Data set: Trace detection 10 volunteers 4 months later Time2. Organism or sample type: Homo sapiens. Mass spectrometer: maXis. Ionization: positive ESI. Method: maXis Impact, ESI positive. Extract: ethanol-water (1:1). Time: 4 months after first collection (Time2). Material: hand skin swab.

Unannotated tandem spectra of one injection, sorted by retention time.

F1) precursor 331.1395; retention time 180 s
++++ >50% | 111.044 / 331.139
+++ 20-50% | 89.059 / 101.061 / 133.083 / 137.058 / 144.077 / 181.050 / 185.076 / 188.101 / 191.109 / 203.070 / 206.101 / 211.074 / 252.112 / 253.000 / 258.155 / 283.088 / 307.073 / 313.140 / 329.125 / 329.198
++ 5-20% | 106.049 / 149.060 / 166.089 / 203.091 / 230.141 / 296.135

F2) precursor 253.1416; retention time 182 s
++++ >50% | 253.141
++ 5-20% | 207.103 / 235.147 / 237.153
+ <5% | 106.051 / 109.063 / 114.089 / 137.060 / 147.117 / 148.048 / 155.072 / 157.099 / 159.189 / 182.071 / 183.115 / 185.045 / 202.087 / 207.151 / 210.124 / 211.126 / 235.013 / 236.098 / 236.150 / 237.110 / 242.058 / 242.084 / 244.087 / 246.112

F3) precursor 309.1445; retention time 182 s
++++ >50% | 309.144
++ 5-20% | 139.048 / 291.135 / 307.147
+ <5% | 95.049 / 98.973 / 99.076 / 110.071 / 110.104 / 133.103 / 135.118 / 140.050 / 142.954 / 143.107 / 149.060 / 188.033 / 197.102 / 213.763 / 217.049 / 229.127 / 237.135 / 238.175 / 245.145 / 269.128 / 273.114 / 275.086 / 277.044 / 293.171

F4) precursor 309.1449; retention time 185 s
++++ >50% | 309.145
++ 5-20% | 117.053 / 139.049 / 291.136 / 307.152
+ <5% | 93.075 / 110.979 / 118.054 / 126.069 / 135.083 / 153.052 / 155.070 / 161.136 / 168.065 / 174.054 / 175.079 / 175.104 / 187.109 / 191.154 / 202.044 / 222.178 / 224.083 / 237.003 / 239.083 / 239.207 / 250.144 / 251.079 / 259.076

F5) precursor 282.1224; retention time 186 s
++++ >50% | 227.125
+++ 20-50% | 165.057 / 171.100 / 189.111 / 228.129 / 245.070 / 246.141 / 247.093 / 263.077 / 265.143
++ 5-20% | 121.096 / 125.095 / 135.006 / 139.037 / 156.038 / 168.096 / 183.101 / 207.062 / 227.057 / 228.066 / 236.042 / 236.100 / 241.086 / 245.136 / 253.105 / 262.135 / 272.117 / 282.126

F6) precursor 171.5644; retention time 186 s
++++ >50% | 169.060
+++ 20-50% | 160.057
++ 5-20% | 84.957 / 88.949 / 97.098 / 109.104 / 111.082 / 125.096 / 130.005 / 130.092 / 131.003 / 131.028 / 132.004 / 134.041 / 143.078 / 145.066 / 146.055 / 148.061 / 149.012 / 150.016 / 151.053 / 153.054 / 153.078 / 155.051 / 155.110 / 157.017 / 168.055 / 170.058

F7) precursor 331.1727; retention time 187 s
++++ >50% | 331.173
++ 5-20% | 273.165 / 310.087 / 329.160
+ <5% | 76.041 / 85.029 / 97.032 / 107.085 / 115.073 / 137.058 / 151.069 / 167.073 / 171.006 / 178.073 / 219.068 / 223.037 / 227.129 / 236.062 / 247.081 / 251.108 / 265.038 / 283.176 / 296.173 / 299.077 / 303.052 / 307.129 / 319.094 / 321.656

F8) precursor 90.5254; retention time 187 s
++++ >50% | 79.017 / 81.518 / 88.022 / 90.521
+++ 20-50% | 83.136

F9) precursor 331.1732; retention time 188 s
++++ >50% | 331.173
+++ 20-50% | 310.087
++ 5-20% | 102.046 / 111.052 / 151.076 / 185.039 / 190.038 / 199.093 / 213.147 / 222.064 / 223.076 / 223.107 / 236.057 / 245.086 / 249.075 / 256.058 / 266.102 / 267.155 / 271.151 / 273.163 / 276.111 / 307.038 / 325.192 / 329.158 / 329.224
+ <5% | 120.082 / 193.061 / 254.068

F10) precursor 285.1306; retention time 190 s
++++ >50% | 285.129
+++ 20-50% | 283.154
++ 5-20% | 107.087 / 137.061 / 138.099 / 145.047 / 157.099 / 159.051 / 164.059 / 179.071 / 199.060 / 205.145 / 207.031 / 207.114 / 209.078 / 209.125 / 212.105 / 231.106 / 245.061 / 257.065 / 263.154 / 265.148 / 266.100 / 267.202 / 269.132 / 269.156 / 276.065 / 280.117

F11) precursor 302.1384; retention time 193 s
++++ >50% | 125.096 / 208.084 / 217.091 / 227.060 / 245.070 / 263.081
+++ 20-50% | 171.100 / 189.111 / 191.039 / 209.053
++ 5-20% | 101.099 / 134.104 / 135.083 / 137.093 / 153.091 / 181.047 / 194.157 / 197.077 / 208.146 / 209.119 / 210.054 / 219.083 / 228.086 / 241.080 / 246.075 / 263.145 / 267.158 / 282.097

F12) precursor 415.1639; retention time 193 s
++++ >50% | 245.070 / 263.080 / 415.163
+++ 20-50% | 89.057 / 133.085 / 209.049 / 225.146 / 227.059 / 413.211
++ 5-20% | 107.087 / 153.096 / 183.109 / 188.102 / 199.121 / 211.090 / 221.132 / 225.115 / 228.165 / 229.100 / 246.072 / 264.083 / 278.185 / 279.148 / 340.257 / 361.239 / 406.238 / 413.274 / 413.319

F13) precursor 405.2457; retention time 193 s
++++ >50% | 405.245
++ 5-20% | 89.058 / 102.065 / 133.085 / 134.094 / 155.096 / 177.111 / 221.136 / 225.151 / 384.752 / 389.199 / 403.185
+ <5% | 128.034 / 141.055 / 177.055 / 206.056 / 211.088 / 218.064 / 218.091 / 225.085 / 232.108 / 235.101 / 243.152 / 243.823 / 287.684 / 310.104 / 377.138 / 403.714

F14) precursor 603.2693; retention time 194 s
++++ >50% | 415.164
+++ 20-50% | 227.059 / 245.069 / 416.165
++ 5-20% | 228.060 / 263.080 / 417.169
+ <5% | 191.035 / 209.048 / 210.054 / 231.051 / 246.071 / 247.073 / 264.087 / 307.149 / 324.100 / 418.170 / 419.154 / 433.177 / 434.182 / 601.324

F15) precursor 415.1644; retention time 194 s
++++ >50% | 89.059 / 245.067 / 415.162
+++ 20-50% | 133.086 / 166.090 / 177.111 / 209.046 / 210.113 / 227.058 / 232.133 / 263.081 / 413.205
++ 5-20% | 122.061 / 144.074 / 167.067 / 186.119 / 188.101 / 211.094 / 225.144 / 228.065 / 228.153 / 232.125 / 233.081 / 235.135 / 243.107 / 276.150 / 322.102 / 347.183

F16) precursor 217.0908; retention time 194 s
++++ >50% | 134.094 / 157.116 / 199.077 / 202.058 / 208.086
+++ 20-50% | 95.047 / 97.101 / 102.054 / 103.060 / 105.068 / 107.080 / 123.114 / 125.096 / 153.059 / 153.098 / 157.086 / 171.121 / 186.013 / 189.109 / 190.118 / 192.030 / 198.050 / 198.100 / 198.148 / 199.135 / 203.078 / 209.092
++ 5-20% | 175.027

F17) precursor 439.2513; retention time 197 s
++++ >50% | 89.060 / 133.087 / 166.091 / 210.122 / 437.243
+++ 20-50% | 89.099 / 99.047 / 111.071 / 144.079 / 165.090 / 169.092 / 177.115 / 188.060 / 188.102 / 199.096 / 232.128 / 232.160 / 254.140 / 276.152 / 283.096 / 323.691 / 367.134 / 379.207 / 380.703 / 397.135 / 419.189 / 428.253 / 437.137

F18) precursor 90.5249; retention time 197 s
++++ >50% | 79.016 / 88.004
+++ 20-50% | 88.024

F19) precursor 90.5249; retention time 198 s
++++ >50% | 79.016
+++ 20-50% | 79.513 / 80.546 / 81.519 / 88.021 / 90.523

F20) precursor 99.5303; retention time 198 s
++++ >50% | 89.000
+++ 20-50% | 88.022

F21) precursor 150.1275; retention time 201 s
++++ >50% | 150.128
++ 5-20% | 105.034 / 106.037
+ <5% | 88.020 / 99.029 / 105.076 / 110.007 / 110.027 / 126.969 / 128.012 / 130.962 / 132.005 / 132.993 / 134.092 / 135.104 / 140.167 / 141.055 / 143.023

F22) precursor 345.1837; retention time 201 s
++++ >50% | 345.188
+++ 20-50% | 137.059 / 273.165
++ 5-20% | 97.064 / 107.046 / 111.048 / 131.050 / 133.062 / 134.069 / 138.067 / 143.040 / 145.058 / 155.107 / 163.075 / 178.087 / 181.048 / 182.053 / 213.082 / 213.117 / 242.098 / 276.094 / 284.071 / 285.193 / 321.035 / 330.171 / 339.083 / 343.171 / 343.381

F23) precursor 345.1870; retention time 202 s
++++ >50% | 345.188
+++ 20-50% | 273.167
++ 5-20% | 84.076 / 127.072 / 137.057 / 151.076 / 156.073 / 163.079 / 176.077 / 181.048 / 186.141 / 208.060 / 217.134 / 221.117 / 241.111 / 260.103 / 271.152 / 286.114 / 287.132 / 294.210 / 307.213 / 309.152 / 310.157 / 315.175 / 326.240 / 340.382 / 343.173 / 343.256

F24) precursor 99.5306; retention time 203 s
++++ >50% | 97.028 / 97.986 / 98.006

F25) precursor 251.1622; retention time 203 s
++++ >50% | 251.161
++ 5-20% | 89.979 / 97.062 / 114.053 / 143.081 / 165.052 / 167.109 / 168.011 / 173.045 / 177.089 / 178.999 / 179.105 / 189.129 / 199.015 / 206.081 / 207.151 / 209.011 / 211.091 / 214.039 / 217.063 / 217.121 / 229.990 / 230.093 / 231.075 / 232.072 / 233.149 / 234.107 / 235.131

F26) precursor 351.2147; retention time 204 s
++++ >50% | 351.212
+++ 20-50% | 333.202
++ 5-20% | 95.049 / 107.087 / 109.098 / 169.106 / 176.087 / 181.092 / 183.039 / 189.042 / 195.098 / 206.084 / 229.068 / 231.075 / 233.070 / 247.090 / 248.052 / 258.145 / 259.118 / 271.163 / 293.123 / 293.166 / 295.087 / 295.159 / 311.055 / 321.116 / 333.167 / 340.180

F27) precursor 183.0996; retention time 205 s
++++ >50% | 183.098
+++ 20-50% | 95.087 / 137.095 / 141.062 / 147.089
++ 5-20% | 85.066 / 86.102 / 97.095 / 97.946 / 97.969 / 109.025 / 117.041 / 117.986 / 123.048 / 132.030 / 137.131 / 139.004 / 139.043 / 141.964 / 143.007 / 157.141 / 160.049 / 160.074 / 161.043 / 165.088 / 166.123 / 167.037 / 171.071

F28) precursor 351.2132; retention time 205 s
++++ >50% | 351.215
++ 5-20% | 89.060 / 97.099 / 99.080 / 107.085 / 114.091 / 123.037 / 191.082 / 199.099 / 205.083 / 235.092 / 239.057 / 249.097 / 252.083 / 265.189 / 269.272 / 272.137 / 283.039 / 292.189 / 303.225 / 330.193 / 332.098 / 333.204 / 334.070 / 335.186 / 335.221 / 341.164 / 349.199

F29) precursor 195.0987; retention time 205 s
++++ >50% | 195.097
+++ 20-50% | 105.031 / 136.991 / 138.074
++ 5-20% | 122.055 / 135.080 / 135.120 / 144.039 / 146.048 / 148.119 / 153.032 / 154.965 / 157.019 / 171.955 / 181.079 / 183.042 / 184.210 / 186.081
+ <5% | 110.010 / 153.064 / 160.046

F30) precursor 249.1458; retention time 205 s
++++ >50% | 249.143
++ 5-20% | 112.055 / 117.069 / 121.036 / 133.103 / 136.081 / 151.074 / 153.094 / 154.036 / 170.021 / 172.083 / 173.123 / 180.076 / 187.106 / 191.066 / 200.917 / 209.078 / 215.068 / 221.084 / 228.108 / 231.097 / 232.175 / 233.219 / 239.082 / 239.110 / 240.099 / 241.105 / 242.116

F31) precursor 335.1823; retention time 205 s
++++ >50% | 335.180
++ 5-20% | 85.066 / 102.064 / 107.085 / 151.071 / 162.044 / 165.093 / 209.124 / 221.072 / 235.092 / 237.097 / 242.079 / 243.098 / 256.099 / 274.147 / 275.995 / 276.197 / 295.050 / 307.113 / 307.150 / 313.090 / 317.245 / 317.724 / 318.693 / 319.197 / 325.099 / 326.105 / 333.170

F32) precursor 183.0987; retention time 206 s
++++ >50% | 160.055 / 183.098
+++ 20-50% | 169.061 / 172.066
++ 5-20% | 90.018 / 96.970 / 97.962 / 99.970 / 109.104 / 116.029 / 120.988 / 121.102 / 125.057 / 128.048 / 137.055 / 137.128 / 141.958 / 142.042 / 143.062 / 144.061 / 148.061 / 150.878 / 152.058 / 156.075 / 162.059 / 165.129 / 167.014 / 180.082

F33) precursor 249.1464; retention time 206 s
++++ >50% | 249.146
++ 5-20% | 115.086 / 131.082 / 132.003 / 133.101 / 134.032 / 137.093 / 163.082 / 170.073 / 173.063 / 178.076 / 181.058 / 187.122 / 191.100 / 196.094 / 204.049 / 209.072 / 215.066 / 217.093 / 219.083 / 222.970 / 226.090 / 229.085 / 231.136 / 232.078 / 236.100 / 237.117 / 238.108

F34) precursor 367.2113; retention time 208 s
++++ >50% | 365.194 / 367.207
+++ 20-50% | 117.054 / 251.125 / 349.170 / 350.192
++ 5-20% | 83.048 / 89.058 / 91.054 / 93.071 / 99.045 / 117.088 / 124.081 / 148.048 / 175.098 / 176.106 / 177.111 / 183.095 / 188.104 / 189.014 / 209.086 / 210.117 / 228.102 / 264.208 / 272.111 / 276.200 / 320.683 / 331.192

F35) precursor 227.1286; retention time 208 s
++++ >50% | 111.042 / 111.080 / 149.054 / 189.111 / 209.153
+++ 20-50% | 95.084 / 97.099 / 101.059 / 105.064 / 109.061 / 125.099 / 126.064 / 131.088 / 147.120 / 153.047 / 154.122 / 157.084 / 167.970 / 176.056 / 184.992 / 190.978 / 191.121 / 191.146 / 192.113 / 193.160 / 204.081 / 216.082 / 217.069

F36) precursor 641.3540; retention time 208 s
++++ >50% | 641.352
++ 5-20% | 89.062 / 133.085 / 137.061 / 147.067 / 213.126 / 219.131 / 221.138 / 250.122 / 253.095 / 259.075 / 263.083 / 280.173 / 282.109 / 304.186 / 310.206 / 434.262 / 456.138 / 502.707 / 504.288 / 542.255 / 581.182 / 591.377 / 619.574 / 636.366 / 639.313 / 639.365 / 639.728

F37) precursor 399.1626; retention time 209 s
++++ >50% | 399.163
++ 5-20% | 105.068 / 163.150 / 169.057 / 175.088 / 182.045 / 206.099 / 225.070 / 226.051 / 239.094 / 301.101 / 303.178 / 305.677 / 306.025 / 336.238 / 359.102 / 365.237 / 374.091 / 376.227 / 382.222 / 397.155 / 397.219
+ <5% | 107.081 / 136.084 / 302.200 / 330.211 / 357.128 / 396.873

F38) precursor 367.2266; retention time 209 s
++++ >50% | 117.054 / 175.093 / 365.192
+++ 20-50% | 89.057 / 107.083 / 137.063 / 224.086 / 236.064 / 251.128 / 267.165 / 271.199 / 300.083 / 331.205 / 349.190 / 365.131 / 365.228
++ 5-20% | 109.104 / 133.025 / 137.096 / 154.046 / 169.019 / 171.108 / 191.105 / 227.183 / 261.971 / 265.111 / 288.163 / 311.178

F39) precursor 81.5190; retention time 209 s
++++ >50% | 79.017
+++ 20-50% | 80.018

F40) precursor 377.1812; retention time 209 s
++++ >50% | 213.112 / 231.124 / 359.171
+++ 20-50% | 129.055 / 157.087 / 185.080 / 203.091 / 357.109 / 360.176 / 361.165 / 375.143
++ 5-20% | 111.044 / 111.080 / 158.087 / 173.082 / 175.100 / 177.103 / 214.116 / 225.115 / 231.093 / 232.130 / 242.055 / 249.131 / 330.063 / 357.181 / 359.124 / 366.688 / 367.218

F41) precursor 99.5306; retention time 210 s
++++ >50% | 79.019 / 86.941 / 90.017 / 97.027
+++ 20-50% | 91.018

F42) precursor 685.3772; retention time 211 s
++++ >50% | 685.380
++ 5-20% | 89.061 / 116.070 / 133.085 / 190.058 / 221.137 / 245.145 / 273.091 / 292.710 / 353.209 / 356.192 / 365.161 / 371.205 / 415.139 / 434.258 / 457.173 / 493.257 / 537.299 / 602.196 / 646.872 / 660.376 / 668.110 / 674.882 / 675.381 / 680.244 / 683.225 / 683.389 / 683.778

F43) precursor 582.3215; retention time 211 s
++++ >50% | 199.126 / 582.319
+++ 20-50% | 89.060 / 102.066 / 133.085 / 177.112 / 221.136 / 579.329
++ 5-20% | 223.069 / 239.110 / 243.151 / 295.194 / 340.103 / 341.149 / 350.148 / 371.187 / 387.149 / 395.158 / 403.074 / 419.220 / 456.130 / 484.921 / 510.403 / 519.290 / 561.192 / 579.807 / 579.854 / 580.369

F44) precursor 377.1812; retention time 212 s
++++ >50% | 213.110 / 231.124 / 359.170
+++ 20-50% | 83.082 / 99.043 / 111.045 / 129.086 / 157.083 / 158.071 / 160.119 / 185.080 / 186.089 / 203.088 / 209.017 / 214.111 / 232.126 / 232.175 / 233.146 / 261.015 / 265.092 / 305.148 / 306.812 / 337.134 / 349.664 / 355.092 / 358.140 / 360.180 / 375.218

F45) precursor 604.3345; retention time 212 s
++++ >50% | 604.335
+++ 20-50% | 133.086
++ 5-20% | 102.066 / 135.101 / 177.056 / 177.111 / 179.116 / 182.061 / 221.141 / 243.146 / 265.164 / 309.138 / 334.361 / 393.151 / 455.254 / 470.773 / 493.747 / 500.764 / 515.288 / 529.787 / 530.300 / 554.315 / 557.111 / 557.186 / 572.349 / 575.291 / 601.823 / 602.384

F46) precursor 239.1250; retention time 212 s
++++ >50% | 79.013 / 101.061 / 113.058 / 144.037 / 156.028 / 161.100 / 163.066 / 180.042 / 185.064 / 186.065 / 187.139 / 188.079 / 193.087 / 195.140 / 203.108 / 208.066 / 215.022 / 218.050 / 222.148 / 227.084 / 231.181 / 236.161
+++ 20-50% | 121.100 / 131.012 / 169.057 / 205.128 / 217.063 / 222.115

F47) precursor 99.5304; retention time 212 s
++++ >50% | 79.022 / 97.009

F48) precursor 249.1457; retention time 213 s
++++ >50% | 249.146
++ 5-20% | 85.064 / 121.058 / 127.124 / 162.059 / 167.995 / 169.057 / 170.993 / 171.116 / 174.041 / 179.065 / 195.009 / 197.046 / 200.055 / 201.070 / 202.030 / 203.050 / 206.899 / 207.120 / 210.118 / 218.082 / 231.057 / 231.134 / 231.947 / 234.111 / 236.116 / 237.114 / 245.030

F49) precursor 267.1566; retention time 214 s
++++ >50% | 267.155
++ 5-20% | 82.071 / 85.067 / 85.942 / 109.063 / 123.042 / 136.082 / 137.095 / 154.907 / 155.097 / 184.196 / 195.028 / 196.072 / 198.220 / 207.103 / 213.088 / 222.148 / 224.101 / 225.073 / 228.060 / 231.109 / 237.104 / 238.117 / 248.180 / 250.103 / 251.136 / 251.202 / 256.099

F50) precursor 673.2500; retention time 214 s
++++ >50% | 151.039 / 181.049
+++ 20-50% | 199.061 / 325.095 / 343.103
++ 5-20% | 89.056 / 128.043 / 137.063 / 152.043 / 166.082 / 169.053 / 287.124 / 313.091 / 313.174 / 326.093 / 335.104 / 376.172 / 379.197 / 394.118 / 422.154 / 471.214 / 496.178 / 651.029 / 655.218 / 670.272 / 670.485 / 671.303 / 671.381

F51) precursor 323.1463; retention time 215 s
++++ >50% | 323.149
+++ 20-50% | 135.062 / 150.092 / 191.080 / 195.037 / 207.146 / 235.095 / 242.073 / 305.145 / 313.154
++ 5-20% | 111.080 / 123.053 / 133.103 / 139.107 / 163.115 / 176.061 / 197.958 / 199.063 / 202.098 / 213.164 / 243.146 / 276.161 / 280.204 / 283.109 / 284.142 / 288.097 / 307.157 / 321.164
